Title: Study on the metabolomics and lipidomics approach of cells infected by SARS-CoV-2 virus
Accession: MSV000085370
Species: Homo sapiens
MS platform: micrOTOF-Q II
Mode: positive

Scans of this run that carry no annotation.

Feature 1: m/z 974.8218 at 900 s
430.911:100
431.919:21
702.853:11
432.920:7
566.884:6
703.875:4
158.960:3
430.515:2
704.915:2

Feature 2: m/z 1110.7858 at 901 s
430.914:100
838.839:47
566.884:30
702.864:23
158.964:9
974.819:5
839.833:5
431.917:4
294.939:3
703.863:3
840.851:3
567.892:2

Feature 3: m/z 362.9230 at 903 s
158.958:100
90.967:58
226.955:46
346.000:33
98.984:25
294.947:20
302.042:20
91.051:18
361.082:16
268.283:15
304.000:12
320.044:5
361.319:5

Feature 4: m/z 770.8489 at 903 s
362.923:100
627.529:43
294.937:41
628.538:30
566.886:13
430.907:13
629.551:9
158.960:8
363.923:8
90.970:7
341.306:5
583.259:4
341.986:4
104.108:4
504.294:4
388.269:3
403.973:3
655.282:3
296.944:3
383.215:3
537.959:3
651.571:3
452.228:3
551.640:3
432.938:3
542.504:3
751.558:3
700.921:3

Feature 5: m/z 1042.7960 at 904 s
294.931:100
362.921:74
566.880:68
634.857:63
684.947:42
430.906:37
662.410:35
1027.380:35
1016.720:30
327.903:29
771.864:29
725.583:28
746.867:28
514.790:28
637.008:28
342.126:27
599.230:27
395.931:26
529.087:26
599.888:26
621.535:26
772.567:26
773.881:26
336.404:25
350.992:25
781.548:25
799.916:25
920.051:25

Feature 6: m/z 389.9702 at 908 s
345.982:100
301.991:37
273.962:27
389.971:18
278.999:16
291.970:13
347.984:9
383.239:7
292.971:6
306.034:5
124.039:5
274.973:4
388.282:4
276.948:4
320.061:4
129.073:4
130.985:4
325.017:4
101.059:3
275.968:3
309.982:3
302.991:3
225.963:3
109.095:3
147.053:3
371.269:3
388.011:3
318.004:3

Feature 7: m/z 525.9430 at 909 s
389.973:100
345.985:56
390.971:16
291.987:5
407.979:5
414.959:5
387.974:5
525.949:5
524.373:4
273.961:3
302.004:3
130.991:3
363.995:3
391.108:3
343.987:2
457.977:2
523.973:2
323.997:2
391.943:2
406.014:2
437.946:2
481.948:2
158.931:2

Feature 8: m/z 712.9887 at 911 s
669.007:100
625.026:36
389.973:30
671.877:18
595.008:18
607.011:18
627.874:17
666.999:15
369.000:14
531.890:13
330.928:13
549.035:12
576.863:12
668.017:12
669.428:11
626.005:11
291.975:11
670.879:10
366.868:10
597.893:10
279.004:10
458.930:10
391.789:9
523.569:9
670.034:9
124.997:9
384.972:9
589.012:9

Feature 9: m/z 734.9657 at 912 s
690.979:100
734.963:81
646.987:55
648.015:20
644.978:17
692.019:15
302.013:15
732.993:14
389.969:13
446.919:13
390.984:13
732.537:11
531.915:10
543.932:10
448.908:10
346.993:9
649.015:9
429.942:8
688.975:8
616.956:8
573.855:8
631.921:8
671.968:8
600.876:8
717.811:8
692.994:7
332.092:7
457.854:7

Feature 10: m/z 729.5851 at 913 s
729.591:100
713.006:81
669.008:74
625.010:25
714.011:12
727.562:12
606.984:12
589.513:11
688.968:11
670.012:10
397.964:10
369.003:10
602.993:9
531.393:9
345.960:9
543.941:8
439.948:8
595.077:8
703.561:8
495.898:8
711.019:8
593.857:7
264.998:7
714.977:7
727.954:7
95.099:7
343.024:6
623.006:6

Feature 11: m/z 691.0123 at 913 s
647.019:100
645.021:55
349.008:45
346.005:37
585.011:36
629.901:32
689.500:32
625.928:30
631.735:28
557.967:27
285.018:27
402.956:26
471.836:26
603.036:26
457.146:24
651.020:24
526.814:24
305.012:23
649.036:23
418.913:22
621.039:22
626.925:22
354.024:22
525.925:22
316.012:21
606.831:21
688.428:21
406.952:20

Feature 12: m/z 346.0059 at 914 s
302.017:100
112.099:82
97.072:54
303.026:24
258.031:24
346.001:22
111.096:13
99.085:12
95.055:10
98.077:9
259.030:9
130.965:6
115.990:6
111.976:6
300.037:5
113.101:5
114.961:5
131.016:5
135.978:4
100.951:4
133.991:4
116.990:4
127.979:4
103.964:4
284.039:4
323.003:4
304.009:4
101.951:4
